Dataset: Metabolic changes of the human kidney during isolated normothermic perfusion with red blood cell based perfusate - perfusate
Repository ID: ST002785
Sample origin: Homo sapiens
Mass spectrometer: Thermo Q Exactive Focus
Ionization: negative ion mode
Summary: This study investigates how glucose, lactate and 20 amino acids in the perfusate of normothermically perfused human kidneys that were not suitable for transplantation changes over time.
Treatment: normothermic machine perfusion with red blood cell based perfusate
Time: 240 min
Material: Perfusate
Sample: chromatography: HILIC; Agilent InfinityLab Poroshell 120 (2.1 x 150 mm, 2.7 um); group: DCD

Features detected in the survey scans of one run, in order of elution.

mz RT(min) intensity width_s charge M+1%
236.105 1.50 1.4e5 2 - -
302.984 1.50 1.4e5 2 - -
311.223 1.50 1.4e5 2 - -
465.359 1.50 1.4e5 2 - -
295.227 1.50 1.4e5 2 - -
169.087 1.50 1.3e5 8 - -
385.093 1.50 1.3e5 2 - -
222.315 1.50 1.3e5 2 - -
221.154 1.50 1.3e5 2 - -
449.364 1.50 1.3e5 2 - -
187.134 1.50 1.3e5 2 - -
169.123 1.50 1.2e5 3 - -
391.041 1.50 1.2e5 2 - -
143.071 1.50 1.2e5 3 - -
313.238 1.50 1.1e5 2 - -
447.134 1.50 1.1e5 2 - -
213.150 1.50 1.0e5 2 - -
309.077 1.50 1.0e5 3 - -
237.149 1.50 1.0e5 2 - -
425.364 1.50 9.5e4 2 - -
575.468 1.50 9.3e4 1 - -
517.390 1.50 8.7e4 2 - -
183.103 1.50 8.1e4 3 - -
221.082 1.50 7.9e4 5 - -
573.452 1.50 7.7e4 2 - -
317.212 1.50 7.1e4 3 - -
263.319 1.50 7.1e4 2 - -
155.108 1.50 7.1e4 3 - -
577.483 1.50 6.9e4 2 - -
185.082 1.50 6.8e4 6 - -
173.082 1.50 6.4e4 4 - -
243.196 1.50 5.9e4 1 - -
329.152 1.50 5.7e4 1 - -
303.038 1.50 5.6e4 2 - -
243.160 1.50 4.9e4 2 - -
211.097 1.50 4.5e4 7 - -
205.123 1.50 4.1e4 2 - -
269.212 1.50 2.3e5 2 - -
201.150 1.50 1.9e5 2 - -
537.416 1.50 1.7e5 2 1 31
287.082 1.50 1.4e5 12 - -
288.075 1.50 1.3e5 15 - -
130.059 1.50 1.2e5 15 - -
75.009 1.50 1.0e5 10 - -
519.406 1.50 9.5e4 2 - -
493.390 1.50 9.3e4 2 - -
185.118 1.50 8.8e4 3 - -
343.212 1.50 7.7e4 2 - -
439.343 1.50 7.2e4 2 - -
511.400 1.50 6.6e4 2 - -
391.285 1.50 6.5e4 1 - -
168.049 1.50 5.4e4 9 - -
191.108 1.50 5.4e4 21 - -
483.369 1.50 5.4e4 1 - -
371.243 1.50 5.3e4 1 - -
117.056 1.50 4.8e4 17 - -
325.201 1.50 4.6e4 2 - -
201.113 1.50 4.6e4 4 - -
150.056 1.51 1.9e5 32 - -
173.118 1.51 5.5e4 5 - -
172.098 1.51 3.9e4 15 - -
308.060 1.52 8.8e4 14 - -
98.972 1.52 4.6e4 6 - -
227.041 1.52 8.6e4 15 - -
163.040 1.52 2.8e4 6 - -
183.015 1.53 1.0e5 15 - -
555.154 1.53 7.5e4 12 - -
364.056 1.53 6.0e4 15 - -
117.019 1.53 5.4e4 16 - -
100.986 1.53 3.1e4 11 - -
124.040 1.53 3.4e4 19 - -
288.083 1.53 2.7e4 9 - -
99.006 1.54 1.5e5 15 - -
157.050 1.54 8.7e4 19 - -
111.000 1.54 3.4e4 23 - -
103.004 1.54 2.7e4 17 - -
123.989 1.55 6.6e4 15 - -
181.917 1.55 2.8e4 9 - -
234.976 1.55 1.9e5 18 - -
368.081 1.55 1.5e5 15 - -
146.908 1.55 1.0e5 13 - -
370.061 1.55 9.8e4 15 - -
148.906 1.55 5.0e4 12 - -
184.994 1.55 2.8e4 6 - -
83.025 1.56 4.7e4 15 - -
123.902 1.57 2.4e5 21 - -
137.036 1.57 1.2e5 17 - -
125.900 1.57 9.5e4 11 - -
147.946 1.57 5.5e4 12 - -
169.025 1.57 4.8e4 13 - -
247.990 1.57 1.0e5 13 - -
183.934 1.57 1.0e5 15 - -
186.077 1.57 8.0e4 20 - -
159.869 1.57 5.9e4 21 - -
173.009 1.57 5.7e4 11 - -
304.078 1.57 5.7e4 12 - -
123.027 1.57 4.6e4 13 - -
235.953 1.57 4.5e4 13 - -
127.897 1.57 3.3e4 17 - -
149.945 1.57 3.1e4 10 - -
